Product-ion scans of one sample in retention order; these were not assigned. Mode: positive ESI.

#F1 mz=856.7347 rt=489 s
59.0630(10)
184.0726(89)
264.2678(12)
600.6051(10)
618.6147(45)
636.6282(6)
658.6423(12)
659.5981(5)
676.6516(14)
694.6609(4)
780.6683(100)
796.5519(4)
798.6769(29)
838.7034(55)

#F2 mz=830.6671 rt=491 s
184.0728(11)
264.2687(8)
265.2715(8)
620.6250(7)
630.6177(7)
631.6204(12)
632.6238(32)
634.6400(5)
648.6276(7)
649.6321(15)
650.6340(44)
668.6454(7)
812.6854(100)
830.6762(72)

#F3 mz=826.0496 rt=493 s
262.2534(11)
263.2537(5)
264.2701(4)
265.2665(2)
627.6287(11)
629.6450(2)
644.6371(5)
645.6360(36)
663.6426(4)
663.6702(2)
664.6609(4)
685.6124(2)
766.6191(3)
807.6884(100)

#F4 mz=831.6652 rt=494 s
184.0733(10)
264.2675(5)
265.2714(6)
631.6146(8)
632.6248(9)
633.6273(17)
649.6312(8)
650.6349(9)
651.6376(21)
669.6501(3)
811.6839(4)
812.6878(3)
813.6898(91)
831.6777(100)

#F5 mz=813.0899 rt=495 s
184.0727(14)
264.2684(35)
265.2718(25)
266.2750(7)
614.6142(6)
620.6204(6)
630.6165(6)
631.6208(17)
632.6270(100)
633.6304(10)
634.6381(11)
650.6401(61)
651.6501(6)
794.6849(39)

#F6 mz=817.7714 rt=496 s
86.0971(2)
124.9998(5)
184.0727(100)
185.0756(49)
186.0772(21)
637.6317(2)
638.6455(3)
655.6414(2)
799.6951(15)
800.6964(2)
815.0912(7)

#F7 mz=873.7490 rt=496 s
184.0725(17)
688.6307(6)
797.6890(1)
815.6980(100)
873.7475(21)

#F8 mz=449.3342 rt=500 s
59.0634(62)
336.1830(12)
410.3316(9)
449.3340(100)

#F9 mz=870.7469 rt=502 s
59.0636(8)
125.0000(5)
184.0729(100)
264.2684(9)
614.6235(9)
632.6337(36)
650.6446(6)
794.6858(81)
812.6956(25)
867.9142(14)

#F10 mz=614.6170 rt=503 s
264.2686(20)
313.2739(40)
327.2896(5)
341.3057(42)
579.5348(100)
597.5455(6)

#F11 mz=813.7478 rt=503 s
184.0728(2)
252.2670(2)
264.2673(13)
265.2708(11)
282.2783(3)
603.6237(3)
614.6208(4)
615.6245(20)
617.6399(4)
632.6323(13)
633.6345(51)
651.6469(10)
794.6823(2)
795.6868(100)

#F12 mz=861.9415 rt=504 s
184.0728(4)
354.4075(100)
646.6390(9)
662.6132(10)
663.6378(4)
664.6552(11)
675.6290(4)
676.6283(39)
682.6735(4)
803.6464(9)
826.7035(52)
834.6782(5)
844.7136(34)
861.9441(27)

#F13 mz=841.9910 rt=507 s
184.0733(100)
264.2683(9)
644.6336(29)
658.6367(15)
660.6575(8)
661.6652(66)
662.6436(31)
678.6763(17)
679.6798(99)
680.6544(4)
781.6351(7)
782.6272(48)
823.7122(19)
824.6948(92)

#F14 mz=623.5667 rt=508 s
252.2676(2)
253.2710(2)
264.2678(25)
265.2717(22)
282.2804(4)
283.2829(3)
339.2881(9)
340.2928(8)
341.3055(4)
575.6031(1)
587.5928(9)
604.6102(1)
605.5402(4)
605.6057(100)

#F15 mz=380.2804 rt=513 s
60.0827(5)
102.1288(100)
149.0270(7)
205.0901(2)
233.0775(2)
279.1586(4)
345.1957(1)
363.3145(1)
380.2767(24)

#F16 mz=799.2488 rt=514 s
59.0632(8)
149.0270(3)
261.1581(3)
264.2722(3)
279.1544(3)
280.1647(3)
391.2726(9)
391.2927(8)
392.2911(13)
520.5491(4)
780.6578(3)
780.6859(9)
781.6657(15)
799.2504(100)

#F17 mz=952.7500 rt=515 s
184.0734(6)
767.6907(1)
892.6863(2)
894.6951(100)
935.6818(1)
952.7469(32)

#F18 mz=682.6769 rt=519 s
354.4099(2)
439.2123(2)
441.2047(2)
496.2646(7)
497.2747(12)
551.3303(2)
552.3248(4)
553.3352(12)
608.3846(6)
609.3962(20)
619.6128(2)
664.6583(9)
665.4524(100)
682.6801(46)

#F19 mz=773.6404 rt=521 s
59.0624(2)
111.0912(2)
184.0737(10)
354.4007(4)
355.4317(2)
409.3741(2)
413.2654(7)
494.5605(5)
632.5645(6)
713.4517(3)
738.6379(3)
755.5991(6)
755.6448(6)
773.6306(100)

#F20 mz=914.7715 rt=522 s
59.0632(1)
184.0754(1)
524.5617(1)
658.6580(2)
676.6608(1)
811.5151(1)
838.6931(3)
838.7227(3)
854.5836(3)
854.6218(3)
856.6877(3)
856.7198(7)
911.8151(3)
914.7784(100)

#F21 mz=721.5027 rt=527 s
59.0629(4)
421.3314(7)
422.3388(14)
423.3453(7)
424.3492(9)
580.5278(3)
601.5177(5)
602.5206(21)
606.5453(9)
606.5786(3)
703.5890(2)
703.6783(4)
704.5237(1)
721.5060(100)

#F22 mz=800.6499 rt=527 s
184.0730(3)
264.2707(4)
392.2942(7)
395.3480(4)
409.3709(10)
522.6022(4)
602.5884(6)
620.6052(12)
638.5969(4)
659.5777(5)
659.6359(7)
765.6939(5)
782.6525(37)
800.6542(100)

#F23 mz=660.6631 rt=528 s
252.2654(2)
264.2681(16)
282.2780(2)
292.2993(2)
315.2690(3)
316.2702(2)
389.3154(2)
390.3130(3)
391.3323(2)
392.3262(1)
642.5811(6)
642.6570(6)
658.5527(2)
660.6594(100)

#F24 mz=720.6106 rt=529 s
184.0721(7)
310.3069(3)
313.2703(4)
340.2916(3)
421.3343(22)
423.3449(19)
579.5349(21)
601.5236(21)
605.5513(98)
685.5912(4)
702.6761(9)
703.5707(6)
703.6113(4)
720.5999(100)

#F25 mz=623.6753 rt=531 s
88.1132(14)
256.2655(1)
284.2893(2)
337.2721(1)
525.3749(2)
536.5756(100)
605.6218(2)
605.6362(2)
623.6766(48)

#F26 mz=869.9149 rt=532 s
184.0731(100)
664.6130(14)
664.6417(15)
684.5934(15)
686.6095(41)
707.7231(18)
764.7007(58)
810.6019(69)
835.6219(15)
844.6724(42)
845.7049(23)
852.6584(15)
865.7214(22)
866.6465(45)

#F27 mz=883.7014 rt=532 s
184.0726(11)
689.6365(3)
711.6248(7)
835.6154(12)
836.6259(1)
872.7072(100)
873.7137(10)
883.6918(25)

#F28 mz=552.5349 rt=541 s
160.0988(1)
264.2729(1)
284.2951(1)
285.2927(2)
286.3022(1)
336.3595(1)
338.3787(1)
352.3969(1)
394.4066(4)
422.3997(3)
440.4058(20)
494.2355(1)
534.5355(2)
552.5347(100)

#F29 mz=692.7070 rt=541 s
59.0626(8)
301.1394(5)
302.1436(3)
393.2347(1)
413.2686(9)
414.2687(14)
577.5202(37)
634.6439(5)
674.6734(1)
675.4750(1)
675.6382(1)
675.6756(1)
690.4854(1)
692.6999(100)

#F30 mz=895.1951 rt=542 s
146.9816(11)
689.6449(25)
690.6497(11)
711.6252(80)
712.6253(42)
835.6171(100)
836.6201(72)
895.1931(39)

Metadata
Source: Mus musculus
Sample: strain: C57BL/6; treatment: high-fat diet; material: dorsal root ganglia; time: 24 weeks of age
Study: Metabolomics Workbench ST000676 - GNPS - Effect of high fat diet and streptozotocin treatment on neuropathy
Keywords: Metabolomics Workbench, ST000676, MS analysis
